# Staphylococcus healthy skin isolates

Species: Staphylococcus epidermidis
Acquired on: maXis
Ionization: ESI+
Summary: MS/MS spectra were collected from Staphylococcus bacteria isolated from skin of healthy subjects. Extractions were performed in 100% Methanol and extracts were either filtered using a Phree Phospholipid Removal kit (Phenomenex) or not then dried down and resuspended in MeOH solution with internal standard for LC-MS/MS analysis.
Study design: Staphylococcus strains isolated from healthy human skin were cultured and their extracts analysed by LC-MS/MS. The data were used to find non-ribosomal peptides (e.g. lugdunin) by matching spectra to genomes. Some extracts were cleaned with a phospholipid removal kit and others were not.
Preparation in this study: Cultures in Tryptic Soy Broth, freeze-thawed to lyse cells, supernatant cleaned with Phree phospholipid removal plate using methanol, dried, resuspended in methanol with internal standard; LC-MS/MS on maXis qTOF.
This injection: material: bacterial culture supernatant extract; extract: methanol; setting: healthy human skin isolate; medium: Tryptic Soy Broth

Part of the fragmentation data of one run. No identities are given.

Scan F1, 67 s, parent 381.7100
# m/z  RelativeIntensity
106.051  81
110.069  281
136.077  346
156.076  506
181.099  218
189.077  130
197.128  241
205.093  83
215.138  201
239.088  90
240.136  117
270.141  126
292.130  97
380.190  999

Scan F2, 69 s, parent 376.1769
# m/z  RelativeIntensity
86.096  267
132.104  628
181.062  336
188.069  820
201.123  248
205.095  430
217.083  364
227.069  216
233.127  758
245.077  925
247.125  372
261.123  832
358.159  620
376.179  999

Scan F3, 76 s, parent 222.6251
# m/z  RelativeIntensity
102.039  198
110.094  217
115.089  331
120.081  146
130.050  999
131.054  188
132.049  136
166.122  373
173.128  781
183.149  146
185.157  227
205.093  169
214.090  178
221.086  227

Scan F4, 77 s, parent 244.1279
# m/z  RelativeIntensity
86.099  195
110.073  274
120.078  298
155.074  208
164.100  251
190.111  235
199.103  327
215.080  231
226.104  271
226.151  218
227.104  251
230.100  228
241.133  218
244.124  999

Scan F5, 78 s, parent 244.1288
# m/z  RelativeIntensity
86.095  78
102.053  78
120.078  74
128.105  77
130.050  75
146.064  170
167.085  99
181.095  77
197.125  111
198.114  101
202.114  84
226.135  146
242.195  75
244.130  999

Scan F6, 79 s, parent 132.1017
# m/z  RelativeIntensity
86.073  94
86.097  507
87.098  137
132.105  999

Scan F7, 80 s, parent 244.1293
# m/z  RelativeIntensity
82.046  157
84.044  148
86.096  242
112.085  186
120.079  170
129.107  150
146.062  157
149.059  143
181.091  293
209.138  193
217.129  161
227.139  150
229.155  170
244.132  999

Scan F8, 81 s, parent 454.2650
# m/z  RelativeIntensity
180.074  73
183.111  69
211.104  106
215.138  775
216.140  80
228.135  125
229.120  245
229.155  250
240.133  71
244.130  502
245.136  58
337.189  65
436.227  97
454.265  999

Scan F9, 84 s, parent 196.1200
# m/z  RelativeIntensity
86.093  109
91.049  105
114.979  98
116.074  137
119.992  127
120.082  999
121.081  197
129.052  92
130.073  133
154.080  125
155.082  113
179.132  94
188.106  127
196.118  230

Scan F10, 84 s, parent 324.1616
# m/z  RelativeIntensity
169.079  124
183.148  252
213.081  160
213.121  172
219.148  127
229.159  373
244.147  135
271.152  186
272.104  144
272.136  999
273.128  182
301.160  393
303.089  124
307.148  128

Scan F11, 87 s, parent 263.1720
# m/z  RelativeIntensity
86.094  179
87.100  99
120.081  105
126.053  77
129.101  93
147.112  87
157.104  119
157.134  999
158.133  84
185.127  679
227.163  85
244.162  991
245.093  203
245.169  159

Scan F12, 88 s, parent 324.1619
# m/z  RelativeIntensity
183.114  59
183.147  324
200.149  201
210.090  98
229.154  519
230.160  60
254.127  51
255.109  66
272.092  62
272.135  999
273.142  129
292.161  59
301.160  209
312.182  53

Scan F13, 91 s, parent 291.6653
# m/z  RelativeIntensity
118.085  478
129.066  340
129.093  375
132.066  484
169.128  265
201.124  245
212.103  250
215.136  999
219.152  309
240.141  646
247.111  392
247.152  291
260.144  259
283.155  370

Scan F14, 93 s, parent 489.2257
# m/z  RelativeIntensity
147.075  161
182.044  176
203.103  310
217.132  161
229.153  999
231.099  301
244.131  153
244.164  184
245.076  211
262.139  141
263.071  345
486.256  217
487.259  160
489.225  252

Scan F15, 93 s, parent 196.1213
# m/z  RelativeIntensity
113.026  73
113.075  104
120.055  148
120.081  999
129.067  90
129.094  93
141.136  75
142.124  40
147.112  47
168.015  79
169.128  93
180.068  58
196.118  154

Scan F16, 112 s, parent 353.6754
# m/z  RelativeIntensity
104.054  91
127.086  442
129.104  108
130.088  145
147.113  109
175.090  999
199.070  80
201.125  102
203.083  437
233.095  100
245.077  204
260.197  396
261.088  113
261.200  77

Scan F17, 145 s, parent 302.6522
# m/z  RelativeIntensity
102.052  66
116.070  999
136.075  197
143.117  60
169.131  112
171.111  142
172.114  47
227.105  154
233.126  190
261.125  173
262.127  47
265.109  57
283.110  70
285.120  136

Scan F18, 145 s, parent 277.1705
# m/z  RelativeIntensity
84.010  204
84.066  229
120.079  302
130.049  270
136.075  436
166.086  220
181.099  274
183.150  993
204.136  245
211.142  932
212.125  235
215.137  283
227.104  318
244.131  999

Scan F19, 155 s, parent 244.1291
# m/z  RelativeIntensity
110.059  42
129.096  81
130.049  155
132.097  79
147.075  240
182.077  70
195.117  77
211.120  19
227.103  36
244.132  999

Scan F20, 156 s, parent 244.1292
# m/z  RelativeIntensity
86.098  983
102.052  587
115.089  634
116.069  698
130.055  904
132.102  618
155.068  999
226.063  650
231.172  317

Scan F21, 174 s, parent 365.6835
# m/z  RelativeIntensity
129.102  66
147.112  120
167.081  660
168.085  67
215.084  275
217.132  252
226.154  147
229.154  195
238.130  70
243.079  199
244.164  999
245.132  146
245.168  71
340.133  196

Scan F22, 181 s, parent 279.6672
# m/z  RelativeIntensity
120.081  999
121.086  40
166.086  376
171.147  470
172.152  77
180.101  40
182.117  71
183.133  120
197.125  87
199.143  340
200.148  149
201.117  40
263.137  242
268.204  32

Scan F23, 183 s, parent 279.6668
# m/z  RelativeIntensity
120.060  121
120.081  999
144.081  297
167.086  158
169.128  262
171.148  408
180.098  188
182.110  139
183.132  334
197.128  139
199.137  218
206.057  156
225.122  121
263.134  161

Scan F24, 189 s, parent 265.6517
# m/z  RelativeIntensity
86.080  255
86.098  999
87.100  270
97.070  248
115.080  270
120.084  244
127.087  744
155.042  288
155.080  722
217.131  305
226.114  288
229.157  413
249.108  259
256.140  259

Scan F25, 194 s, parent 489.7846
# m/z  RelativeIntensity
116.070  254
173.127  230
199.138  76
201.121  76
203.102  365
226.116  259
229.153  679
230.159  66
275.150  69
326.207  999
327.209  187
340.160  288
341.159  78
453.245  151

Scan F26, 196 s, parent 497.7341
# m/z  RelativeIntensity
116.070  999
136.074  124
171.150  46
199.142  38
217.118  157
229.156  48
230.075  123
233.129  101
244.092  44
247.104  56
261.123  75
279.133  69
358.136  96
376.187  106

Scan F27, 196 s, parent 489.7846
# m/z  RelativeIntensity
116.070  185
173.130  323
183.149  145
226.117  159
229.153  649
235.141  125
245.123  125
259.142  123
263.139  130
326.207  999
327.207  203
340.162  212
453.247  161
470.260  119

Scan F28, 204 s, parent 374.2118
# m/z  RelativeIntensity
120.083  78
167.118  222
181.135  75
182.134  87
209.129  130
210.130  96
213.120  285
229.135  65
257.133  66
326.108  63
326.159  70
326.204  999
327.209  85
328.216  64

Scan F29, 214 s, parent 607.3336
# m/z  RelativeIntensity
116.070  191
183.151  198
215.132  127
217.128  152
229.130  162
229.156  494
230.112  999
233.126  126
244.127  217
245.107  141
337.222  147
360.197  230
376.218  159
604.295  153

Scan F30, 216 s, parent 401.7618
# m/z  RelativeIntensity
116.072  70
166.060  62
229.155  999
230.160  125
234.125  105
249.101  58
251.151  465
336.211  49
356.149  51
362.160  48
364.223  89
365.222  76
376.196  51
377.201  75

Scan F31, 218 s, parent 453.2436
# m/z  RelativeIntensity
120.080  503
166.088  746
199.101  274
211.175  290
215.139  403
217.135  213
225.070  305
227.109  646
229.154  999
230.161  281
231.159  224
245.127  276
251.148  207
264.144  235

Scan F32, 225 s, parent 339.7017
# m/z  RelativeIntensity
85.958  62
105.034  56
116.071  999
183.097  69
183.154  59
185.105  105
195.085  55
212.058  53
212.118  613
213.118  127
233.137  55
240.113  68
325.159  52
325.195  122

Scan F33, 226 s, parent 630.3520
# m/z  RelativeIntensity
116.069  124
183.152  217
187.108  220
211.141  158
229.154  999
230.154  141
244.133  134
275.112  241
303.109  161
326.207  225
400.150  120
513.244  201
628.289  151
630.344  115

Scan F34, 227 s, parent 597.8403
# m/z  RelativeIntensity
116.071  999
215.139  250
227.100  235
229.155  641
233.139  165
244.127  580
245.123  353
247.121  294
326.206  652
342.179  186
344.182  977
360.189  297
455.263  189
583.327  185

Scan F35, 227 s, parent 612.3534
# m/z  RelativeIntensity
116.071  283
120.081  328
183.146  296
199.108  555
199.144  291
217.107  304
229.154  714
230.112  357
245.112  999
342.201  387
344.176  598
345.182  363
472.233  296
583.330  304

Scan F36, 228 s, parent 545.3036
# m/z  RelativeIntensity
116.070  373
173.129  301
200.140  140
201.125  235
217.134  154
229.155  999
263.138  109
300.186  165
300.198  189
326.208  140
360.198  117
382.229  109
383.225  350
454.207  115

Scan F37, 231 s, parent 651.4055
# m/z  RelativeIntensity
116.068  125
118.086  154
197.131  175
211.149  145
215.140  999
216.144  150
229.155  310
230.113  477
244.131  507
245.114  205
263.144  126
264.138  119
326.211  131
651.415  284

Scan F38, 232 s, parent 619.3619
# m/z  RelativeIntensity
185.164  162
213.158  365
217.131  98
227.102  137
229.157  161
244.133  96
245.127  151
312.228  626
313.231  115
342.181  174
344.181  999
345.188  151
455.266  148
583.327  126

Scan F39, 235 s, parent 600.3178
# m/z  RelativeIntensity
116.067  297
197.124  254
212.128  418
216.096  270
229.153  999
244.133  403
247.119  615
248.124  297
275.115  406
326.210  439
360.195  379
383.227  251
485.262  379
600.319  406

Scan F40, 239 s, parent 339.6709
# m/z  RelativeIntensity
116.070  999
117.072  108
147.077  107
154.074  116
184.080  119
188.090  130
199.095  103
230.070  101
231.121  215
247.101  116
258.065  202
259.066  136
325.136  764
326.131  191

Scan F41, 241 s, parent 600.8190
# m/z  RelativeIntensity
188.096  141
194.100  182
213.099  196
217.127  274
225.128  188
228.135  143
229.156  999
230.142  151
263.099  159
279.153  174
310.179  190
330.173  164
349.192  202
421.200  149

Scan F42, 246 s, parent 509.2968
# m/z  RelativeIntensity
116.071  418
215.142  111
227.092  126
229.154  309
239.177  131
245.124  117
281.151  999
282.148  299
326.207  226
366.237  107
394.230  635
395.237  237
396.241  117
509.304  135

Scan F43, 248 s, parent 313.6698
# m/z  RelativeIntensity
86.098  77
116.070  999
117.074  52
160.046  83
178.063  41
183.148  96
200.160  53
206.056  208
207.058  42
273.133  659
274.133  94
301.129  567
302.121  104
303.147  42

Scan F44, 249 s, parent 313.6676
# m/z  RelativeIntensity
116.070  569
117.074  58
160.050  57
178.064  107
183.145  70
188.047  82
200.165  55
206.057  146
211.143  38
273.133  999
274.137  125
301.129  297
302.129  93
303.146  37

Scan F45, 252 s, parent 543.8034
# m/z  RelativeIntensity
116.045  55
116.071  999
117.076  113
118.076  37
218.090  47
229.154  216
230.156  74
233.141  136
261.132  103
326.204  34
376.225  34
386.175  44
387.183  48
533.260  36

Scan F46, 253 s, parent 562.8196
# m/z  RelativeIntensity
118.089  659
193.096  483
194.102  433
199.102  368
199.147  460
229.129  534
229.153  999
230.111  543
245.117  948
344.185  704
345.203  387
455.258  437
472.301  382
554.332  470

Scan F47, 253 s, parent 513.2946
# m/z  RelativeIntensity
195.119  257
199.121  257
200.146  320
215.144  276
223.183  373
229.157  872
244.130  403
245.114  999
263.134  496
270.146  298
271.190  253
312.145  525
414.716  306
472.277  358

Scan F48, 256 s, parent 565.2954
# m/z  RelativeIntensity
116.075  94
193.065  117
193.100  246
221.093  408
222.088  93
226.122  219
229.157  218
230.113  999
231.116  173
245.130  85
344.178  261
455.261  92
468.241  122
472.231  86

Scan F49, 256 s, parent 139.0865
# m/z  RelativeIntensity
95.081  97
96.066  156
121.075  164
139.084  999

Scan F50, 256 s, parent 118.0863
# m/z  RelativeIntensity
118.065  329
118.087  999
118.529  46
118.582  114

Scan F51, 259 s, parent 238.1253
# m/z  RelativeIntensity
97.093  69
99.115  85
163.075  161
238.128  999

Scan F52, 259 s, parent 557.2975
# m/z  RelativeIntensity
131.122  61
160.111  79
217.131  81
229.152  109
245.071  74
245.115  999
246.110  178
259.180  99
313.098  64
326.211  62
342.180  214
360.184  150
361.209  59
384.244  61

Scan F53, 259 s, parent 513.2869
# m/z  RelativeIntensity
116.071  205
148.062  208
171.151  211
178.063  253
195.105  247
199.136  215
227.139  227
229.153  739
245.082  205
245.113  999
259.104  205
342.185  304
382.224  224
511.252  205

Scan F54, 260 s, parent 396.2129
# m/z  RelativeIntensity
151.069  124
159.096  195
183.117  158
183.148  162
213.060  153
229.153  779
230.154  244
258.067  440
301.129  164
308.131  140
325.144  999
326.143  240
353.140  306
354.127  166

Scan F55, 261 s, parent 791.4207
# m/z  RelativeIntensity
183.148  332
223.154  128
229.152  616
230.159  162
258.057  455
325.138  989
326.143  304
344.183  133
353.133  999
435.189  148
450.183  181
465.229  135
563.280  138
791.419  774

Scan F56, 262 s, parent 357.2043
# m/z  RelativeIntensity
147.073  179
167.062  207
168.070  190
185.069  254
213.072  223
229.157  341
230.161  343
241.013  190
271.134  218
292.109  986
293.110  444
310.076  304
310.118  999
338.107  391

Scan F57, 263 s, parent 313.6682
# m/z  RelativeIntensity
116.071  999
117.058  83
117.078  132
183.151  118
188.044  211
206.052  283
211.140  67
217.076  90
231.087  94
231.122  164
273.134  697
274.142  216
301.128  469
302.136  154

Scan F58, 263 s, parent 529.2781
# m/z  RelativeIntensity
188.035  111
229.154  999
230.167  109
245.124  111
255.117  195
273.134  228
298.156  99
300.149  132
313.179  109
341.655  108
386.158  113
427.038  99
432.703  109
454.194  111

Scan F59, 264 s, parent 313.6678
# m/z  RelativeIntensity
86.098  95
116.071  999
117.076  104
188.045  178
205.070  80
206.057  215
207.057  52
231.092  79
231.121  236
245.072  57
273.134  805
274.136  192
301.126  610
302.136  123

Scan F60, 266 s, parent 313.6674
# m/z  RelativeIntensity
91.057  91
116.058  227
116.072  268
188.044  270
200.105  114
200.170  135
205.068  107
206.055  152
273.094  114
273.133  999
273.214  110
274.138  238
301.129  469
302.055  94

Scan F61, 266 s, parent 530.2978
# m/z  RelativeIntensity
170.050  139
189.125  139
206.076  196
223.182  161
229.115  158
229.155  999
246.124  139
267.102  139
271.140  155
297.076  171
303.169  231
355.178  234
519.009  174
526.186  144

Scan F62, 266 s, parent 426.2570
# m/z  RelativeIntensity
86.090  171
118.092  193
128.072  165
167.066  165
215.136  999
230.156  162
240.119  162
250.127  146
309.177  162
329.170  168
391.257  152
397.149  152
407.278  168
424.211  314

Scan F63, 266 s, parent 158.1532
# m/z  RelativeIntensity
93.070  93
158.155  999

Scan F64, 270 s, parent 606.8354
# m/z  RelativeIntensity
199.099  96
217.134  91
227.100  252
229.117  146
229.157  85
230.157  82
259.178  100
342.182  184
344.183  999
345.174  125
455.273  93
472.235  87
583.319  115
584.315  140

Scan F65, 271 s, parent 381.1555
# m/z  RelativeIntensity
105.034  197
118.092  30
171.110  26
199.135  20
214.147  21
231.124  40
232.124  51
244.170  21
245.103  20
245.127  43
280.143  24
334.098  24
379.236  30
381.155  999

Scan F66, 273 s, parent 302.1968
# m/z  RelativeIntensity
84.035  147
102.055  494
130.048  984
148.062  999
155.141  308
167.086  194
214.033  111
230.087  173
259.095  138
262.190  179
278.043  356
283.187  150
284.177  236
300.307  126

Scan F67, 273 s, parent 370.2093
# m/z  RelativeIntensity
86.099  89
132.104  78
178.031  79
178.061  106
183.145  215
206.052  227
211.146  77
229.122  121
229.154  776
230.157  93
273.133  999
274.132  216
301.130  648
302.136  155

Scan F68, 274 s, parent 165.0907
# m/z  RelativeIntensity
97.995  70
119.086  62
120.060  74
120.082  115
123.040  83
138.136  24
139.120  41
165.091  999

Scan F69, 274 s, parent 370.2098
# m/z  RelativeIntensity
86.093  173
178.025  122
185.019  137
206.047  225
229.151  999
233.148  125
273.068  173
273.136  909
274.136  188
301.132  540
306.044  139
334.954  130
368.108  161
368.149  139

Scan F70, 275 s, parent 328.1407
# m/z  RelativeIntensity
112.074  560
130.047  370
131.055  300
195.094  333
215.077  309
239.115  361
244.127  276
267.257  317
285.119  491
285.285  341
298.134  345
310.137  325
314.191  305
328.141  999

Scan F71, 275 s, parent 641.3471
# m/z  RelativeIntensity
154.078  131
195.096  205
199.109  137
215.148  131
227.103  209
229.132  161
229.156  438
306.129  233
310.190  366
338.181  185
344.180  999
345.188  267
358.137  137
531.268  229

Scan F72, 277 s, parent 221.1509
# m/z  RelativeIntensity
148.860  48
181.136  94
191.057  118
195.962  51
198.980  91
221.148  999

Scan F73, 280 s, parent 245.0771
# m/z  RelativeIntensity
120.081  31
146.072  15
173.123  46
181.075  24
181.095  23
182.083  43
184.976  36
187.005  29
187.086  62
199.195  40
206.142  26
240.980  35
245.078  999

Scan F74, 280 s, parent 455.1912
# m/z  RelativeIntensity
116.067  132
185.074  140
213.157  120
215.147  215
232.139  132
233.081  173
245.082  322
280.141  999
296.095  147
308.146  458
309.109  122
395.324  116
409.153  165
455.194  413

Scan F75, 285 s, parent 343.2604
# m/z  RelativeIntensity
112.076  794
129.101  299
159.081  156
175.106  985
183.948  191
215.133  132
225.153  189
243.137  207
292.219  145
315.052  199
325.253  412
326.253  186
341.059  234
343.263  999

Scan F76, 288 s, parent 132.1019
# m/z  RelativeIntensity
86.097  548
113.064  94
132.099  999

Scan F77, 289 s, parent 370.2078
# m/z  RelativeIntensity
183.149  44
188.041  58
188.059  60
206.060  101
210.102  36
211.128  35
212.122  35
229.154  999
231.131  43
273.128  188
274.141  135
301.128  172
305.166  37
328.122  36

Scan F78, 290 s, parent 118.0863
# m/z  RelativeIntensity
117.412  70
118.067  127
118.086  999

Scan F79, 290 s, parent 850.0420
# m/z  RelativeIntensity
192.118  155
227.132  153
251.114  158
295.233  155
319.919  261
320.194  175
328.158  164
461.194  158
461.290  158
735.327  203
808.004  999
809.033  189
810.002  161
850.032  480

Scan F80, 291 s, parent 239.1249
# m/z  RelativeIntensity
145.009  43
163.068  125
203.184  53
211.140  241
213.004  107
223.170  150
239.128  999

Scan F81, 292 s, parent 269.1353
# m/z  RelativeIntensity
97.102  42
111.077  64
115.073  38
123.114  49
176.063  47
184.158  56
205.186  56
211.147  112
213.093  65
249.181  52
251.120  48
251.167  30
252.244  39
269.134  999

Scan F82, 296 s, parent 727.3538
# m/z  RelativeIntensity
183.153  440
184.161  205
211.137  216
212.151  208
261.078  650
289.060  213
307.086  497
326.205  884
327.207  242
374.156  999
402.163  476
500.191  174
612.283  255
727.354  473

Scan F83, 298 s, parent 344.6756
# m/z  RelativeIntensity
105.037  107
116.071  841
118.075  90
183.125  90
231.104  72
250.061  107
256.117  75
267.085  181
268.069  308
300.102  105
323.063  102
335.003  88
335.151  999
336.159  83

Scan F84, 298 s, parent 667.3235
# m/z  RelativeIntensity
86.095  137
169.126  134
215.851  139
264.089  209
264.117  378
265.112  142
292.098  999
293.113  501
294.126  171
326.124  129
344.201  198
385.154  147
416.150  142
497.997  163

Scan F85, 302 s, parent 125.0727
# m/z  RelativeIntensity
84.965  223
102.970  140
125.071  999

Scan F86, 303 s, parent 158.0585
# m/z  RelativeIntensity
158.061  999
158.116  148
158.153  215

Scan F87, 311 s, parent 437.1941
# m/z  RelativeIntensity
117.075  116
161.109  93
212.155  85
229.146  79
241.108  105
279.202  114
281.150  69
282.119  55
311.239  89
326.193  93
421.173  44
435.277  71
435.320  55
437.190  999

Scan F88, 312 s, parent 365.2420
# m/z  RelativeIntensity
86.101  144
123.061  167
169.060  154
171.107  154
188.097  90
190.082  123
216.139  121
218.088  167
254.089  144
263.128  113
271.096  100
303.123  103
363.138  92
365.245  999

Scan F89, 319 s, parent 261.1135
# m/z  RelativeIntensity
101.054  791
194.885  999
242.010  245

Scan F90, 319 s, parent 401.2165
# m/z  RelativeIntensity
172.056  124
211.140  107
227.116  115
229.104  104
229.151  999
230.113  94
232.141  92
252.053  81
268.059  100
269.077  117
335.117  104
335.150  305
363.139  224
382.303  111

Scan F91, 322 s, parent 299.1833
# m/z  RelativeIntensity
135.116  693
185.128  466
251.243  413
254.192  733
257.230  999
257.262  812
275.935  360
279.232  639
295.079  746
297.242  679
